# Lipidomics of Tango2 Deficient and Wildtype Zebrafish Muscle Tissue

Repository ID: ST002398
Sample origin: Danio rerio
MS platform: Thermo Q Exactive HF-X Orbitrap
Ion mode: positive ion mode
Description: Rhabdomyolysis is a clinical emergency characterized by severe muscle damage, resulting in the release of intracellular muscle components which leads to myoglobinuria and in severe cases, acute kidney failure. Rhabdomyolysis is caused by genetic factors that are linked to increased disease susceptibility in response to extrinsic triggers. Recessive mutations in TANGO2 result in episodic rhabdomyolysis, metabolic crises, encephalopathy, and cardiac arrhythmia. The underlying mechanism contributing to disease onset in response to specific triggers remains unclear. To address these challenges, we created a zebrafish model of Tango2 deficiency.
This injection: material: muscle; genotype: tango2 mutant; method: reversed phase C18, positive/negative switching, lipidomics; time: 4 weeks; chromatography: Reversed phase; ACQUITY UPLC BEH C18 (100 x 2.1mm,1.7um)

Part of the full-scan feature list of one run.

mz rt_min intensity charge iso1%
507.2720 2.93 3.9e7 - -
502.3161 2.93 1.5e7 - -
1003.6726 2.93 4.2e6 1 52
980.6228 2.98 3.8e6 1 62
337.2009 2.98 2.6e6 - -
523.2460 3.00 4.2e7 1 34
502.3480 3.00 2.3e7 1 27
572.3715 3.00 2.1e7 - -
478.3293 3.00 2.0e7 - -
400.3422 3.00 1.6e7 1 27
508.2753 3.00 1.3e7 1 21
528.3089 3.00 7.4e6 1 27
387.2895 3.00 5.8e6 1 24
503.3194 3.00 4.8e6 - -
688.5210 3.00 4.6e6 1 31
534.3552 3.00 4.2e6 - -
535.2990 3.02 8.5e6 - -
251.0468 3.02 5.2e6 1 19
644.4947 3.04 5.4e6 1 40
363.1718 3.04 3.6e6 1 25
353.2686 3.07 5.0e6 - -
443.2750 3.07 3.8e6 1 28
419.2347 3.07 3.6e6 - -
536.2947 3.07 2.9e6 - -
475.2974 3.09 7.0e6 1 31
261.2213 3.09 2.7e6 1 25
534.2960 3.11 3.5e7 - -
1013.6551 3.11 1.0e7 1 54
600.4687 3.11 7.3e6 1 31
997.6811 3.11 7.2e6 1 59
573.3751 3.11 7.2e6 - -
556.4413 3.11 6.8e6 - -
576.3660 3.11 6.5e6 1 46
512.4159 3.11 6.3e6 - -
479.3330 3.11 5.1e6 - -
226.1202 3.11 3.4e6 - -
1039.6704 3.13 1.8e7 1 51
1023.6969 3.13 1.6e7 1 50
459.2483 3.13 1.3e7 1 27
1050.7110 3.13 4.4e6 - -
258.1101 3.13 4.3e6 - -
1067.7028 3.13 3.3e6 1 63
1006.6371 3.13 3.2e6 1 78
1044.5843 3.13 2.9e6 - -
1070.6001 3.16 6.2e6 1 55
218.8700 3.16 5.0e6 - -
1029.1755 3.16 2.8e6 2 98
313.2737 3.18 3.2e6 1 29
1138.6486 3.20 4.0e6 1 39
1154.6223 3.20 3.5e6 - -
528.3638 3.25 3.3e7 1 25
426.3577 3.25 3.2e7 1 28
1181.6392 3.25 8.4e6 1 47
1164.6643 3.25 8.1e6 1 65
469.2895 3.25 6.0e6 - -
481.1450 3.25 3.1e6 - -
560.3113 3.27 4.8e7 1 31
504.3448 3.27 2.8e7 1 30
1065.6867 3.27 1.4e7 1 64
1096.6167 3.27 6.5e6 1 57
1158.6533 3.27 5.8e6 1 58
501.2365 3.27 3.9e6 - -
218.8747 3.27 3.9e6 - -
319.2992 3.27 2.7e6 - -
485.2639 3.29 2.4e7 1 23
1049.7116 3.29 1.2e7 - -
1571.0601 3.29 3.2e6 - -
1050.7510 3.31 3.3e7 1 62
1180.6360 3.31 1.2e7 - -
972.6253 3.31 4.1e6 1 70
1031.7042 3.34 9.8e6 1 58
336.3260 3.34 4.9e6 - -
1069.7181 3.34 3.2e6 - -
527.3638 3.34 2.8e6 - -
468.3902 3.36 5.5e6 1 33
1024.7353 3.38 7.0e6 1 55
311.2369 3.38 6.2e6 1 24
598.3884 3.38 5.1e6 1 32
360.3624 3.38 4.6e6 1 30
385.2739 3.38 3.7e6 - -
407.3365 3.38 3.2e6 - -
403.2842 3.40 2.8e7 1 29
352.3209 3.40 2.4e7 1 28
335.2943 3.40 1.6e7 1 23
425.2659 3.40 9.3e6 1 21
409.2929 3.40 6.4e6 1 29
1061.5646 3.40 6.1e6 1 65
329.2475 3.40 3.2e6 - -
293.2261 3.40 2.6e6 - -
659.2872 3.43 6.1e7 1 36
675.2610 3.43 4.1e7 1 34
525.1803 3.43 2.3e7 1 32
374.3028 3.43 1.4e7 1 25
337.0236 3.43 7.9e6 1 16
696.3818 3.43 5.6e6 - -
1045.5904 3.43 5.4e6 1 65
358.3292 3.43 5.0e6 1 28
736.4086 3.43 4.2e6 1 55
424.3626 3.43 4.1e6 1 21
681.3442 3.43 3.9e6 - -
307.2996 3.43 3.5e6 - -
429.3181 3.43 3.3e6 1 34
1291.1323 3.43 3.2e6 1 64
1010.6015 3.43 2.8e6 1 60
1290.6311 3.45 5.8e7 1 76
1273.6047 3.45 5.5e7 1 72
697.3619 3.45 2.9e7 1 45
590.3816 3.45 2.5e7 1 35
393.0860 3.45 1.7e7 1 19
700.3143 3.45 1.2e7 1 41
682.3636 3.45 7.0e6 1 33
1116.6087 3.45 6.6e6 1 58
695.3585 3.45 5.4e6 - -
738.4255 3.45 5.2e6 1 34
1926.9297 3.45 3.2e6 1 125
1295.5864 3.47 3.9e7 1 70
1279.6127 3.47 1.2e7 1 71
710.3576 3.47 9.3e6 1 38
1311.5605 3.47 6.6e6 1 85
684.3388 3.47 4.9e6 1 48
454.2931 3.47 4.8e6 1 33
972.4801 3.47 3.8e6 2 147
1931.8883 3.47 3.4e6 1 95
678.3342 3.47 3.2e6 - -
904.5980 3.47 3.1e6 1 60
339.2893 3.49 5.6e7 1 23
511.3888 3.49 1.0e7 1 36
363.3108 3.49 2.9e6 - -
548.3713 3.51 4.6e7 1 32
528.3933 3.51 4.2e7 - -
480.3085 3.51 4.1e7 1 28
551.3815 3.51 2.5e7 1 27
535.4077 3.51 7.4e6 1 21
567.3542 3.51 7.1e6 1 23
492.3073 3.51 6.7e6 1 23
1057.7930 3.51 5.6e6 1 49
502.2906 3.51 5.1e6 1 27
408.3191 3.51 4.9e6 1 20
1038.7492 3.51 4.1e6 1 46
959.6098 3.51 3.9e6 1 50
308.2944 3.51 3.4e6 - -
333.2789 3.51 2.8e6 1 27
346.3334 3.54 1.1e7 - -
414.3576 3.54 5.8e6 1 28
532.3380 3.56 7.9e6 1 33
516.3647 3.56 2.7e6 1 38
548.3352 3.60 2.0e7 1 30
500.3942 3.60 3.9e6 1 38
407.3158 3.65 1.9e7 - -
385.2927 3.67 5.6e6 1 23
379.2845 3.67 4.5e6 1 24
509.3344 3.67 4.0e6 - -
487.3528 3.70 3.8e7 1 25
480.3451 3.81 9.1e6 1 30
536.3718 3.89 1.5e7 1 29
361.2928 3.89 1.0e7 1 23
309.3266 3.91 9.1e6 1 21
482.3611 3.96 4.1e7 1 28
504.3431 3.98 4.1e6 - -
362.3266 4.01 1.4e7 1 21
643.2929 4.01 4.3e6 1 35
454.3297 4.01 3.3e6 - -
394.3432 4.01 2.6e6 1 25
411.3087 4.03 3.5e6 - -
650.4401 4.03 2.9e6 1 46
508.3770 4.06 6.3e6 1 30
307.3110 4.08 1.6e7 1 21
312.3627 4.08 5.4e6 1 22
405.3004 4.18 2.6e6 1 26
344.3162 4.20 3.6e6 1 22
336.3263 4.30 5.9e6 1 25
360.3452 4.30 3.1e6 1 29
354.3368 4.32 7.2e6 1 20
376.3190 4.32 6.5e6 1 24
285.2214 4.32 5.2e6 1 22
319.2998 4.32 2.9e6 1 23
428.3739 4.35 1.6e7 1 28
1008.4330 4.35 3.9e6 1 65
628.4995 4.35 2.7e6 1 31
454.3893 4.42 4.3e6 1 31
440.4100 4.44 5.0e7 1 30
340.3211 4.44 4.3e6 1 21
584.4735 4.44 3.2e6 1 32
738.3430 4.47 6.9e6 1 51
496.3763 4.49 5.9e6 1 30
430.3901 4.49 3.0e6 1 32
550.3870 4.52 3.2e7 1 31
540.4473 4.52 3.1e6 1 33
755.5318 4.54 2.9e6 2 77
1312.6711 4.56 5.9e6 1 85
823.3194 4.56 4.4e6 1 67
546.3533 4.59 6.5e6 1 28
468.2535 4.59 4.2e6 1 40
733.5187 4.59 3.6e6 2 83
1230.5371 4.59 3.0e6 1 82
324.3261 4.59 2.6e6 1 21
711.5054 4.64 4.1e6 2 81
496.4207 4.64 3.2e6 - -
689.4924 4.68 4.7e6 2 82
506.3606 4.70 3.7e6 1 32
1286.6552 4.73 2.7e7 1 82
1148.6105 4.73 2.3e7 1 79
821.3439 4.73 6.8e6 1 69
779.2853 4.73 6.4e6 - -
990.4780 4.73 5.4e6 1 62
801.2464 4.73 5.2e6 1 56
667.4791 4.73 4.1e6 2 78
785.2726 4.73 4.1e6 1 55
836.3427 4.73 3.3e6 - -
719.3005 4.73 2.9e6 1 54
763.2904 4.75 1.2e7 1 52
677.5506 4.75 8.2e6 1 55
637.3417 4.75 6.6e6 1 37
659.5402 4.75 6.4e6 1 52
864.4110 4.75 4.0e6 - -
730.5988 4.75 3.4e6 1 41
989.4688 4.75 2.8e6 - -
988.4634 4.75 2.8e6 - -
645.4662 4.77 5.6e6 2 56
1272.8996 4.77 3.4e6 1 56
810.5571 4.77 2.9e6 1 55
228.1959 4.82 3.7e7 1 14
234.2041 4.82 2.8e7 1 14
771.6461 4.82 1.3e7 1 47
250.1989 4.82 1.1e7 1 14
210.1853 4.82 1.0e7 1 13
226.1802 4.82 9.0e6 1 12
408.3085 4.82 8.5e6 1 23
250.1778 4.82 8.3e6 1 15
459.2660 4.82 7.0e6 1 31
227.2118 4.82 6.6e6 1 15
209.1537 4.82 6.4e6 1 16
211.1694 4.82 6.4e6 1 14
266.1727 4.82 6.2e6 1 14
777.6544 4.82 6.0e6 1 45
362.3035 4.82 5.8e6 - -
406.2929 4.82 5.3e6 1 22
424.2824 4.82 4.9e6 1 26
623.4531 4.82 4.2e6 2 59
271.2268 4.82 3.9e6 1 21
1228.8732 4.82 3.5e6 1 71
346.3292 4.82 3.3e6 1 30
403.2039 4.82 3.0e6 1 27
204.1936 4.84 3.6e6 1 15
1184.8470 4.87 3.5e6 1 70
601.4401 4.87 3.0e6 2 73
541.4942 4.89 3.7e6 1 35
637.3059 4.91 3.8e7 1 37
363.3082 4.91 1.1e7 1 25
482.3244 4.94 1.2e7 1 26
370.3523 4.94 1.0e7 1 21
431.3346 4.94 6.5e6 1 28
1140.8204 4.94 4.4e6 1 57
447.3084 4.94 3.8e6 1 27
341.3051 4.94 3.7e6 1 21
579.4266 4.94 3.1e6 2 69
337.2925 4.94 2.7e6 - -
738.3429 4.96 2.6e6 1 49
425.3263 4.98 3.2e7 1 27
1096.7941 4.98 4.3e6 1 64
333.2788 4.98 2.7e6 1 27
653.3369 5.01 2.7e6 1 40
1052.7680 5.03 5.3e6 1 60
1008.7417 5.10 5.4e6 1 56
228.1960 5.12 2.6e7 1 14
234.2042 5.12 2.2e7 1 14
211.1695 5.12 4.5e6 1 15
204.1937 5.12 3.8e6 1 13
271.2269 5.12 3.1e6 1 18
771.6464 5.15 1.5e7 1 51
244.1909 5.15 9.0e6 1 14
226.1803 5.15 6.7e6 - -
777.6547 5.15 5.9e6 1 49
209.1538 5.15 4.9e6 - -
964.7154 5.17 4.8e6 1 52
568.4281 5.20 1.2e7 1 42
920.6892 5.24 4.3e6 1 49
876.6631 5.32 4.2e6 1 48
334.3105 5.34 3.4e6 1 25
510.3925 5.39 1.1e7 1 29
832.6367 5.39 4.5e6 1 48
340.3940 5.42 7.2e6 1 24
665.5985 5.44 7.9e6 1 51
788.6101 5.44 4.2e6 1 43
538.3874 5.44 3.9e6 1 34
701.6194 5.46 7.3e6 1 47
645.6296 5.46 2.7e6 1 51
681.6506 5.49 4.3e6 1 46
466.3296 5.51 3.1e6 1 27
679.5667 5.54 4.7e6 1 50
661.5564 5.54 3.6e6 1 47
744.5837 5.54 3.3e6 1 43
324.2073 5.58 4.8e6 1 24
1262.5277 5.61 4.0e6 1 84
700.5576 5.61 3.2e6 1 36
456.4052 5.73 5.0e6 1 31
791.5615 5.73 2.9e6 2 77
769.5480 5.78 3.4e6 2 85
665.3971 5.81 4.1e6 1 44
747.5351 5.83 3.5e6 2 80
898.5968 5.88 1.5e7 1 60
725.5214 5.88 3.7e6 2 92
992.4380 5.90 2.7e7 1 70
578.4186 5.90 6.6e6 1 33
746.4764 5.93 4.7e6 1 48
703.5089 5.93 4.2e6 2 62
447.3814 5.93 3.6e6 1 23
323.3134 5.95 3.3e6 1 17
681.4951 5.97 3.4e6 2 87
723.6010 6.00 9.9e6 1 49
703.6315 6.00 4.3e6 1 40
423.3448 6.00 3.0e6 1 29
468.4416 6.02 4.5e7 1 31
368.3526 6.02 3.8e6 1 24
659.4821 6.02 3.8e6 2 78
1300.9307 6.02 3.1e6 1 65
316.3188 6.05 4.1e6 1 21
352.2929 6.07 7.4e6 1 12
310.3105 6.07 7.0e6 1 19
932.6018 6.07 2.9e6 1 62
581.3994 6.07 2.8e6 1 49
637.4690 6.09 4.4e6 2 72
1256.9047 6.09 4.3e6 1 76
663.4174 6.09 2.7e6 1 41
693.4555 6.12 7.0e6 1 43
351.2895 6.14 2.9e7 - -
552.4028 6.14 7.6e6 1 34
1212.8784 6.14 4.8e6 1 60
722.4749 6.14 3.8e6 1 38
547.3343 6.16 5.2e6 1 27
615.4557 6.16 4.2e6 2 58
874.5953 6.16 2.7e6 1 55
1168.8518 6.21 4.0e6 1 78
593.4422 6.21 3.7e6 2 60
384.3258 6.21 3.5e6 1 29
681.6503 6.23 5.4e6 - -
701.6193 6.26 9.4e6 1 48
1124.8259 6.26 5.0e6 1 73
627.2746 6.26 4.3e6 1 48
778.3742 6.26 3.0e6 1 53
727.3032 6.28 1.3e7 1 49
743.2773 6.28 1.0e7 1 51
329.1901 6.28 5.2e6 1 27
1040.6409 6.28 4.3e6 1 83
645.6295 6.28 4.0e6 - -
655.5664 6.31 1.5e7 1 46
637.5559 6.31 1.3e7 1 42
319.2996 6.31 9.5e6 1 24
1080.7988 6.31 5.0e6 1 61
788.5733 6.31 4.9e6 1 48
708.6132 6.31 3.8e6 1 51
342.3344 6.31 3.6e6 1 28
711.3295 6.31 3.0e6 1 61
713.5694 6.31 2.7e6 1 48
336.3260 6.33 1.7e7 1 24
850.5963 6.33 6.1e6 1 55
1036.7729 6.38 5.3e6 1 58
681.5819 6.40 2.6e7 1 53
663.5714 6.40 1.8e7 1 49
814.5882 6.40 9.6e6 1 50
734.6297 6.40 8.6e6 1 56
739.5845 6.40 4.4e6 1 51
365.3239 6.40 3.7e6 - -
699.5939 6.40 3.5e6 1 47
992.4372 6.42 5.8e6 1 69
992.7454 6.45 7.4e6 1 50
723.6018 6.49 2.7e6 - -
682.6539 6.49 2.7e6 - -
948.7195 6.51 6.7e6 1 50
279.0934 6.51 3.0e6 - -
549.4085 6.54 1.0e7 1 38
213.1274 6.54 3.6e6 - -
203.1431 6.56 4.4e7 1 15
473.3413 6.56 3.9e7 1 37
564.3963 6.56 3.7e7 - -
587.3858 6.56 3.2e7 1 40
361.2524 6.56 1.6e7 1 29
459.3255 6.56 1.6e7 1 37
427.2994 6.56 1.4e7 1 31
283.2055 6.56 1.3e7 1 21
413.2835 6.56 1.2e7 1 44
349.2525 6.56 1.2e7 1 29
269.1899 6.56 1.2e7 1 23
215.1430 6.56 1.1e7 1 15
211.1481 6.56 1.0e7 1 20
335.2367 6.56 8.9e6 1 26
571.4117 6.56 8.5e6 1 40
209.1325 6.56 7.7e6 1 15
295.2055 6.56 7.5e6 1 25
217.1587 6.56 7.1e6 1 22
265.1950 6.56 6.8e6 1 26
347.2367 6.56 6.3e6 1 36
1151.7836 6.56 6.2e6 1 85
271.2055 6.56 5.7e6 1 31
1203.3366 6.56 5.3e6 - -
221.1325 6.56 5.0e6 - -
345.2574 6.56 4.9e6 1 24
281.1898 6.56 4.8e6 1 26
202.0776 6.56 4.6e6 - -
603.3597 6.56 4.4e6 1 52
